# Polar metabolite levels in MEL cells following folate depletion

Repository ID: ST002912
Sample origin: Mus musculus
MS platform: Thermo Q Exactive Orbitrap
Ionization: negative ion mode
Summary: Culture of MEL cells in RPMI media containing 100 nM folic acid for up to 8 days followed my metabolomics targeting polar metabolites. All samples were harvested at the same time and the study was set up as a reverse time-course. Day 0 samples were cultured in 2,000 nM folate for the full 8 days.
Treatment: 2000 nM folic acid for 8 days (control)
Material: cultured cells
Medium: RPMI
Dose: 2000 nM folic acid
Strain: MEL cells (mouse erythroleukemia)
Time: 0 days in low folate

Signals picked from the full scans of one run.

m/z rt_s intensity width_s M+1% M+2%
189.005 561 1.2e6 34 - -
470.062 561 1.1e6 14 - -
201.022 561 1.0e6 7 - -
123.902 561 8.8e5 11 - -
255.234 561 7.1e5 25 - -
87.009 563 5.1e6 7 - -
838.142 563 4.1e6 9 32 -
393.049 563 1.2e6 9 - -
174.018 565 1.3e7 29 - -
174.963 565 7.2e6 9 - -
174.998 565 1.7e6 9 - -
102.020 565 1.3e6 14 - -
174.972 565 1.1e6 7 - -
175.003 568 3.3e6 16 - -
71.014 568 2.6e6 7 - -
374.043 568 2.5e6 29 - -
211.002 568 2.2e6 25 - -
350.050 568 1.5e6 29 - -
175.017 570 4.1e7 14 - -
175.015 570 1.4e7 16 - -
115.004 572 7.5e7 20 5 -
373.040 572 1.6e7 25 - -
87.009 572 1.3e7 11 - -
175.101 572 1.2e7 18 17 -
174.963 572 1.1e7 11 - -
175.089 572 9.5e6 9 - -
175.012 572 7.2e6 18 - -
131.047 572 6.1e6 14 - -
113.025 572 5.7e6 23 - -
71.014 572 3.2e6 16 - -
175.025 574 5.7e9 16 7 1
351.058 574 3.8e8 23 14 3
389.014 574 1.8e6 20 - -
175.019 577 4.1e7 11 - -
174.948 577 1.2e7 18 - -
175.086 577 9.4e6 18 - -
127.004 577 5.3e6 23 - -
101.025 577 1.6e6 84 - -
175.018 579 3.9e7 18 - -
359.044 579 2.4e7 48 14 -
358.048 579 6.9e6 45 - -
86.001 579 1.4e6 18 - -
549.059 579 1.4e6 20 - -
175.034 581 2.5e7 11 - -
175.037 581 1.1e7 23 - -
174.964 581 7.5e6 14 - -
306.077 583 1.1e8 16 11 5
482.110 583 3.6e6 14 - -
135.030 583 3.6e6 20 - -
613.164 583 1.7e6 9 - -
504.093 585 1.3e6 12 - -
152.535 586 7.2e6 14 - -
309.081 586 3.2e6 16 - -
197.007 586 1.3e6 9 - -
534.124 588 1.3e7 11 22 -
665.178 588 2.5e6 9 24 -
390.082 588 1.0e6 9 - -
358.092 590 3.6e6 16 10 -
214.049 590 1.8e6 14 - -
74.025 590 1.2e6 14 - -
717.194 590 1.2e6 9 - -
110.986 590 9.8e5 9 - -
98.967 590 8.7e5 64 - -
489.144 590 8.5e5 9 - -
255.234 590 6.4e5 243 - -
110.025 590 6.0e5 136 - -
128.036 593 2.2e7 16 4 -
244.060 593 2.0e7 16 7 -
182.059 593 9.5e6 16 5 -
329.113 593 8.4e6 11 12 -
102.056 593 8.0e6 11 6 -
146.040 593 2.0e6 9 - -
146.051 593 1.9e6 9 - -
344.061 593 1.8e6 14 - -
168.044 593 1.6e6 14 - -
122.986 593 1.5e6 16 - -
218.036 593 1.1e6 11 - -
201.022 593 1.0e6 27 - -
78.959 593 9.5e5 14 - -
152.012 593 8.7e5 16 - -
146.054 593 7.6e5 9 - -
280.036 593 6.9e5 9 - -
322.079 593 6.8e5 9 - -
146.094 593 6.8e5 9 - -
146.104 593 6.7e5 9 - -
505.145 594 2.1e6 10 18 2
146.046 595 3.1e8 11 6 1
96.970 595 1.3e7 11 - -
175.019 595 3.5e6 14 - -
152.060 595 1.5e6 14 - -
315.082 595 1.1e6 9 - -
147.043 595 1.0e6 14 - -
168.028 597 2.2e6 16 - -
278.999 597 1.0e6 30 - -
175.087 597 9.8e5 11 - -
123.902 597 5.2e5 76 - -
148.034 602 6.0e5 16 - -
369.058 602 5.3e5 57 - -
132.031 604 2.3e7 11 5 1
175.033 604 2.7e6 14 - -
